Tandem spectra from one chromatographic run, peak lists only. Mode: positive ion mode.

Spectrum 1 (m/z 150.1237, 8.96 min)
147.0802|999,91.0699|868,141.0612|404

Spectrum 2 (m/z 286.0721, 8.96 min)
228.1246|999,243.8861|445,284.3281|442,229.1116|345,263.8969|280,261.9693|277,284.2919|220,203.8591|178,189.1578|170,215.8907|167

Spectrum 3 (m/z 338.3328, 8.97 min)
321.3250|999,254.2460|842,179.1378|721,125.0834|712,259.1670|712,153.1260|704,295.8958|695,151.1369|642,184.8876|642,322.3245|504

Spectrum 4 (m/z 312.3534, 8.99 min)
235.2453|999,213.1145|932,310.1458|744,310.3567|677,170.1241|222

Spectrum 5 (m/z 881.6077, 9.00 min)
173.1537|999,879.6275|727,877.6766|690,228.1237|621,878.6550|569,133.0898|394,279.0790|342,599.9500|303,135.0871|297,523.3915|291

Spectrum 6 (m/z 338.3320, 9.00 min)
321.3105|999,250.0501|559,158.0934|428,214.0354|411,175.1077|403,86.1020|399,189.1624|378,88.0757|333,258.0350|288,322.3148|263

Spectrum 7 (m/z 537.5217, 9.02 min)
282.2803|999,489.8150|394,281.2959|250,471.7847|235,228.1165|226,426.7925|212,283.2804|198,408.7892|174,512.8575|131,319.1828|129

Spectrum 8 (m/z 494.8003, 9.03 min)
98.9862|999,228.1248|707,472.8271|602,144.8694|483,351.2612|464,274.8017|445,354.9917|435,228.7857|425,476.2672|411,401.0984|406

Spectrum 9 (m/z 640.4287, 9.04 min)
638.4669|999,637.9524|734,117.0946|672,115.1110|595,637.5585|522,173.1491|518,228.1235|408,284.9884|404,422.2686|387,601.4975|371

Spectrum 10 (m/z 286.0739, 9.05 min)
228.1179|999,261.8912|540,243.8835|395,243.9166|335,251.9115|300,256.8869|278,215.8832|259,202.8625|237,280.9191|237,228.0901|171

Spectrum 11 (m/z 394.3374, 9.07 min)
228.1187|999,251.1576|778,322.2462|732,123.1190|562,206.9839|528,308.2463|511,80.9456|494,351.2328|460,188.0763|448,323.2593|426

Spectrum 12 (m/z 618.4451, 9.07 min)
175.1312|999,173.1511|773,117.0905|586,115.1108|496,407.3001|287,174.1570|241,618.4395|226,233.1750|211,101.0976|201,177.1329|177

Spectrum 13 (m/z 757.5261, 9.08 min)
228.1165|999,226.1054|803,552.9017|774,289.2090|704,460.2937|690,730.9240|690,228.2035|655,583.3913|605,756.0043|570,621.4218|563

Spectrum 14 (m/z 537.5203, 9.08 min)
282.2798|999,299.3050|250,489.8049|246,318.7964|245,283.2834|235,471.8045|221,281.2971|217,274.8025|164,228.1171|131,371.1163|114

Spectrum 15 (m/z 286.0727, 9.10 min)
228.1169|999,261.8929|721,284.2946|378,215.8892|284,230.8670|280,126.9679|246,117.9675|221,228.1501|221,284.3286|217,197.8797|195

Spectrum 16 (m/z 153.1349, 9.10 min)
133.9407|999,125.8544|180

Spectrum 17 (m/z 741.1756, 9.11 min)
299.0624|999,503.1061|984,281.0501|629,429.0943|502,504.1066|426,355.0664|292,300.0633|284,359.0276|268,415.0362|258,239.0959|219

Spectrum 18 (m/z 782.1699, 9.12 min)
357.0671|999,223.0650|979,356.0710|699,375.0965|666,373.0984|659,372.1124|600,355.0574|514,449.1195|501,447.1180|455,283.0486|448

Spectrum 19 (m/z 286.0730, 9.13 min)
228.1191|999,229.1284|399,245.8850|382,128.9625|310,244.9028|287,261.8950|287,284.2149|248,85.0265|218,268.1985|209,214.0950|201

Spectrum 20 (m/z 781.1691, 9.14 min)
282.0558|999,371.0955|921,209.0374|809,779.2282|787,505.0973|776,777.5596|703,355.0672|692,223.0675|664,362.0296|614,733.8483|586

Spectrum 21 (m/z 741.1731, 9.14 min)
299.0649|999,503.0974|958,504.1076|850,429.0818|718,415.0315|619,281.0508|528,282.0515|440,739.6484|440,239.0988|424,429.2085|411

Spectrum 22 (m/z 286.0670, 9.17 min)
228.1181|999,216.8974|338,284.3342|294,284.2910|261,179.1776|214,263.8918|214,111.1145|206,267.2365|187,204.8635|181,261.8994|167

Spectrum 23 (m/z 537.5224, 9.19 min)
282.2801|999,318.7917|729,471.7901|658,299.2999|622,489.8068|604,494.8102|513,283.2801|493,281.2933|488,228.1196|398,273.7920|325

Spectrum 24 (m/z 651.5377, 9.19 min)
649.4803|999,186.1229|773,206.1558|672,232.1820|647,228.1194|546,314.8547|509,351.2461|478,610.9539|478,175.1283|471,344.9831|471

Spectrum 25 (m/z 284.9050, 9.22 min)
228.1201|999,261.8928|682,243.8851|410,280.9052|319,185.8771|217,238.8754|206,245.8864|190,284.9035|184,126.9648|176,217.8872|176

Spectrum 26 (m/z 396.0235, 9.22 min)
228.1221|999,229.1256|190,394.3375|98,209.1850|84,338.3075|80,373.2115|72,117.9552|62,153.0705|52,394.2152|37

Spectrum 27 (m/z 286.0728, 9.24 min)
228.1191|999,262.8974|268,261.8989|211,284.3510|186,229.1167|140,202.8696|135,266.2566|124,227.1051|114,243.9160|106,205.1974|101

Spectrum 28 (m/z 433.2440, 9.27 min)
228.1192|999,374.9888|147,431.2575|117,315.1487|112,149.0862|100,268.1726|97,267.1026|95,180.8719|85,414.3996|72,349.8975|58

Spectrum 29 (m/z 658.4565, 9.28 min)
173.1530|999,243.1791|377,233.1747|370,115.1113|323,231.1964|269,117.0892|235,228.1168|215,485.3394|197,488.3369|173,81.0293|170

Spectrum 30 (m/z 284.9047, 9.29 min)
228.1182|999,243.8806|548,261.8961|531,215.8907|497,283.2771|309,217.8821|272,202.8788|264,75.0518|245,159.0218|228,198.9988|211

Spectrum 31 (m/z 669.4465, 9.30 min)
115.1105|999,666.9968|826,667.4859|741,231.1996|572,272.1972|481,173.1492|444,228.1244|391,330.2343|385,190.9040|374,301.7257|328

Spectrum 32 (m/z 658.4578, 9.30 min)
173.1534|999,115.1123|674,233.1725|274,214.1573|257,117.0898|210,185.1344|208,272.1942|171,175.1325|164,174.1525|160,243.1748|158

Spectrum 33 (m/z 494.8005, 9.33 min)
489.8101|999,228.1183|774,363.7952|667,190.9021|600,318.7902|525,131.0716|399,243.1435|371,336.7924|367,382.8058|355,226.1198|332

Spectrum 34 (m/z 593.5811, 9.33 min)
310.3104|999,311.3149|354,327.3379|167,591.0855|130,309.3312|129,169.0452|98,328.3483|96,211.2403|89,329.3387|83,312.3123|79

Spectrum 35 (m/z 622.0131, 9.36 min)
228.1209|999,540.0075|978,300.7275|544,302.9720|476,80.9473|450,177.1156|429,280.7998|429,223.1689|413,559.5214|403,190.9506|398

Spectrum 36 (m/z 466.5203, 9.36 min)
233.1862|999,264.0474|953,158.9683|860,349.8250|860,302.1773|758,298.0793|749,175.0626|712,300.0319|712,204.0187|684,353.9455|684

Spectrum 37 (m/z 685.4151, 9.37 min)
665.4854|999,683.4262|941,205.1969|932,389.2817|932,667.4717|894,682.8008|836,282.1920|817,515.1494|817,198.1878|797,367.0590|788

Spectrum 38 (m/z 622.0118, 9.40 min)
228.1191|999,344.2561|956,513.8495|805,223.0704|726,173.0668|712,131.0675|611,555.9671|582,475.9923|539,247.9650|532,394.3365|532

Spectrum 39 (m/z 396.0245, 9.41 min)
228.1196|999,315.8124|145,201.0388|140,394.4066|140,336.9790|117,379.3044|111,341.2567|108,80.9459|106,356.1696|76,349.1581|48

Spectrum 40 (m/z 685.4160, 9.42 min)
115.1105|999,173.1565|825,347.2798|647,228.1250|542,666.6211|480,275.1660|449,563.3671|414,543.3649|383,272.2010|337,174.1532|333

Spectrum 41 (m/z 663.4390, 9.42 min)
607.3906|999,608.3896|835,327.0815|832,495.2599|749,439.2053|743,552.3331|694,496.2671|524,551.3297|509,609.3859|373,383.1398|355

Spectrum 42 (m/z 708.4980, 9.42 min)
607.3971|999,439.2001|928,383.1318|732,551.3186|677,327.0776|527,663.4698|521,495.2647|513,251.0475|363,320.0181|357,469.0159|340

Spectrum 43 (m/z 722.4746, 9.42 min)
439.1978|999,495.2652|961,551.3247|926,663.4504|862,664.4564|576,496.2685|472,607.3907|386,608.3999|337,228.1223|309,552.3176|293

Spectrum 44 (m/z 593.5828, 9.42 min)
310.3122|999,311.3130|466,309.3271|408,387.0458|293,590.3897|186,591.0596|180,328.3364|158,228.1147|151,327.3357|144,591.4778|144

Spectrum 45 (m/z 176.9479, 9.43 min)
135.9250|999

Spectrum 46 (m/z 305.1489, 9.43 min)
303.1851|999,280.9349|577,288.0559|492,268.0436|443,212.2006|394,219.8882|373,153.0185|366,264.8899|113

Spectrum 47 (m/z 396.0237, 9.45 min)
228.1207|999,241.9552|103,372.1954|102,155.0083|91,349.1882|87,337.1327|76,350.2375|74,262.9220|65,271.2618|55,264.1110|33

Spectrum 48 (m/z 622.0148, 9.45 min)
622.0231|999,228.1120|330,540.0167|292,369.3405|254,214.1508|237,421.2161|235,299.8734|228,97.1007|218,239.1204|195,453.2710|187

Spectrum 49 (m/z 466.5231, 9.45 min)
278.0101|999,228.1195|705,189.0015|681,224.0601|635,337.1191|604,298.0270|581,284.0145|573,345.7824|542,384.0410|495,406.3416|488

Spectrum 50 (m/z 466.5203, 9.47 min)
228.1211|999,322.7931|478,184.2220|451,428.0553|413,429.9700|407,464.3079|407,241.8982|402,283.0453|402,82.9427|391,188.9884|380

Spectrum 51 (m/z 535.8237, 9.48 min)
489.8104|999,274.8040|805,472.7950|527,363.7912|515,318.7977|505,228.1181|494,408.7858|475,282.2852|451,471.7923|425,406.7970|411

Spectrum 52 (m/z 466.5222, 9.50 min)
228.1208|999,199.0405|439,296.3368|373,247.8905|363,285.8234|338,184.8910|333,299.0700|328,407.9752|323,448.4792|323,298.3479|293

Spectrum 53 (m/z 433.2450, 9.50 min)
228.1233|999,228.1673|242,229.1266|185,241.9134|168,123.0506|163,226.9704|146,246.1231|144,152.9996|135,330.0531|107,431.2019|104

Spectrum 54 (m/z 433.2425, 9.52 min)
228.1198|999,241.1611|184,123.0305|164,190.9038|141,215.1444|136,228.0142|126,262.0699|124,194.1165|117,387.2509|112,280.8968|109

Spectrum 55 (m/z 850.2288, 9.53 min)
371.0990|999,355.0698|771,445.1237|349,372.1019|309,373.0994|289,429.0858|287,281.0526|253,359.0294|247,341.0181|243,223.0636|212

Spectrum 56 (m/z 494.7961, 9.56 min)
489.8033|999,471.8002|986,426.8027|706,228.1182|570,318.7963|536,319.8025|476,469.8056|434,487.8100|408,205.1600|374,278.1871|374

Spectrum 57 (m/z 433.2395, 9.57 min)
228.1183|999,351.2399|155,261.1014|138,222.1011|130,430.3222|126,190.9043|122,278.0103|120,227.0622|105,259.0656|85,188.9102|80

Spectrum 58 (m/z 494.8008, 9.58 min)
489.8041|999,471.8055|815,453.7841|481,490.8096|469,318.7995|357,492.8314|308,307.8129|277,229.1222|267,213.2290|259,319.8080|254

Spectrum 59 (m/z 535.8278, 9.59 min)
471.7960|999,453.7917|808,489.8055|685,381.8019|675,282.2779|665,274.8018|528,319.8072|450,363.7852|379,319.7846|365,379.8077|317

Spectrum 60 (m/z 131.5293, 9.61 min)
111.0204|999,121.9623|674,101.0147|423,113.9652|384,126.9667|368,115.9662|212,112.0196|145,112.0779|55

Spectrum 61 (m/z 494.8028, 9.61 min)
228.1223|999,471.7857|800,471.8142|494,336.8036|441,230.1343|430,363.0326|397,487.8142|389,256.0799|382,159.9945|348,489.8116|344

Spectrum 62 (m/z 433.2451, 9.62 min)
228.1196|999,416.0387|184,229.1282|143,305.2180|135,195.0708|119,263.0908|118,203.0879|114,356.8138|113,340.9495|100,209.1930|97

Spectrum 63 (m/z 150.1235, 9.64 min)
150.1313|999,150.0934|317,150.0525|215,149.1064|140

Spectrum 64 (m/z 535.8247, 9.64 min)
489.8069|999,363.7940|957,282.2779|809,274.8051|615,453.7915|435,471.7951|402,272.8065|373,426.8041|336,319.8016|272,404.8365|248

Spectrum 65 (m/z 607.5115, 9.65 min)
282.2728|999,318.7984|908,483.2577|908,403.0529|834,605.4460|784,197.0013|710,403.8221|702,563.3943|702,336.2649|677,170.8823|660

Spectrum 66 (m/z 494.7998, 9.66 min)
228.1193|999,489.8129|957,185.1375|391,101.0973|380,316.7866|360,406.7812|329,421.1953|329,228.8021|318,340.9327|306,465.7946|298

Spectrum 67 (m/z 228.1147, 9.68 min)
127.1109|999,155.9698|864,141.9796|480,163.9611|288,182.1147|288,120.0460|154

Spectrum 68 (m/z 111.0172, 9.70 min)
91.0071|999,111.0210|800,109.0183|666,107.0103|583,103.0379|283

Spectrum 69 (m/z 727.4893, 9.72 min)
725.5314|999,725.0283|856,175.1339|298,719.8620|296,243.1782|292,174.1539|272,189.1495|212,717.0226|210,101.0953|204,561.3250|202

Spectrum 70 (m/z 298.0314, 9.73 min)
280.0670|999,260.0413|766,257.9843|579,232.9967|494,142.9696|488,97.0974|482,261.8879|482,217.9701|465,188.9946|448,296.3007|409

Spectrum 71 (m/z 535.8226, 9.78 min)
489.8045|999,471.7963|987,363.7868|884,487.8191|384,282.2949|346,426.8015|298,318.7889|289,251.2533|255,218.8809|253,453.7747|250

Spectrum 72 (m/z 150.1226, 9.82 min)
109.0389|999,119.1135|500,92.0537|302,91.0526|250

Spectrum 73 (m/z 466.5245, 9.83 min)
228.1172|999,260.0339|264,188.1329|212,243.0288|196,337.9241|187,171.9930|185,203.0563|180,213.0086|174,464.3999|169,377.1297|167

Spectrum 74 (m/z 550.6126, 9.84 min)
548.6108|999,298.3488|793,299.3507|190,296.3365|105,228.1278|83,235.0438|68,313.9027|68,152.1053|64,297.3311|60,548.5185|55

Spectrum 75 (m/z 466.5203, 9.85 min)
228.1207|999,212.0079|586,163.1478|571,248.0799|571,234.0448|566,401.9456|492,298.0243|453,311.1373|418,80.9459|364,383.9314|359

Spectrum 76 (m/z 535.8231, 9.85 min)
489.8111|999,408.7834|808,282.2755|767,244.7926|690,281.2915|667,512.8185|654,453.7874|590,471.7985|581,363.8004|481,229.1174|463

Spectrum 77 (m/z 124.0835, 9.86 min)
124.0869|999,123.0909|118,124.0379|19,124.1514|17

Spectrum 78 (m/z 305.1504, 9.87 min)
281.9049|999,262.8992|923,174.9536|885,193.0096|885,253.9176|847,171.0122|810,261.8935|721,247.0937|506,203.8616|253

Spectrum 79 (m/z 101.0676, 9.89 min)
101.0713|999,91.5055|196

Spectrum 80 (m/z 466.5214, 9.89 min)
228.1154|999,298.3546|638,190.9024|578,193.9961|393,299.3523|357,165.9231|289,183.0389|285,253.0387|285,421.1501|285,80.9467|273

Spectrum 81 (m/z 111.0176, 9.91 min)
88.0519|999,96.0082|683,100.0151|474,91.1176|230,83.0611|165

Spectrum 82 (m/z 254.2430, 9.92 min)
254.2464|999,212.2355|460,247.9630|177,133.9754|111,229.1676|105

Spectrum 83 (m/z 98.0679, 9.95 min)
80.9385|999

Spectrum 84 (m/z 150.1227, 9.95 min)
133.0726|999,80.9426|487,124.0816|465,119.0827|440,136.0938|384,109.0758|320,110.0980|102,96.0521|68

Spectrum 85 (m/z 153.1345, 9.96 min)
112.0745|999,110.0738|916,96.0809|834,110.9121|278,111.0891|237

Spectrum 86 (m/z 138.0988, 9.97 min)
138.1020|999,96.0821|84,114.0575|84,119.0254|77,86.0087|73,97.9576|71,116.9685|67,120.0744|59,132.9548|59,119.9574|58

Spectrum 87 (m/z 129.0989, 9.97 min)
129.1004|999,118.9686|627,101.9644|334,119.9562|260,126.9642|251,98.0138|245,86.9466|236,87.0922|210,117.9802|204,88.0706|198

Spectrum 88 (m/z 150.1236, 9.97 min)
150.1276|999,140.9541|220,121.9686|152,94.9493|121,121.1000|112,123.9717|109,134.0664|96,105.9634|90,129.9711|72,122.0469|34

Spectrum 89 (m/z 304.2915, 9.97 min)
212.2402|999,299.8855|849,283.8792|596,91.0559|564,263.8788|564,247.8615|542,261.9282|526,282.8805|462,240.8705|413,188.8866|381

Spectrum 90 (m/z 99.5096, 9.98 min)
88.0048|999,97.0101|553,98.0080|437,89.0030|324,91.0076|200,90.0062|180,83.9953|150,84.9935|110,79.0175|96,87.0050|94

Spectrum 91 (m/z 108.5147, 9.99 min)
98.0130|999,89.0065|834,87.0034|645,89.0245|388,81.9358|280,99.9453|230

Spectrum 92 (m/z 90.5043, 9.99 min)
88.0031|999,87.0023|559,77.9987|389,84.9959|240,78.9996|228,83.9991|224,79.0184|198,87.9856|189,88.0200|183

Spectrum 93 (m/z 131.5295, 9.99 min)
111.0196|999,100.0145|759,112.0153|629,113.9653|428,116.9728|425,90.9031|312,119.0135|287,120.0222|276,121.9677|268,103.9569|240

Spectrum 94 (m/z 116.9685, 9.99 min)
116.9704|999,108.9594|296,107.0081|184,114.9576|177,98.9656|175,74.9363|163,81.9495|140,113.9635|140,113.9787|137

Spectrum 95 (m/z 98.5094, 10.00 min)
87.0040|999,88.0042|694,77.9979|529,96.0066|197,93.9676|95,90.0080|77,82.9938|75,91.0215|24

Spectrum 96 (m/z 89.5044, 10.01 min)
87.0035|999,77.9976|443,88.0029|206,82.9959|173,77.0024|54,87.0538|52,83.9974|49,86.0056|36

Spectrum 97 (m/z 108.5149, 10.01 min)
87.0037|999,98.0166|387,77.9985|332,86.0033|223,99.9451|133,88.0095|124,82.9975|104,76.9999|99,90.9464|89,87.9694|35

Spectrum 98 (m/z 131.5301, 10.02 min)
90.9036|999,111.0196|949,115.9662|829,113.9617|585,126.9674|528,124.9670|438,110.0206|399,116.9741|321,117.9584|310,100.9520|227

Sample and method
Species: Homo sapiens
Mass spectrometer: maXis
Preparation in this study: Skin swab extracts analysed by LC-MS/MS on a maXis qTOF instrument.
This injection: material: skin swab extract
Study: skin swabs
Tags: skin swabs, lesions
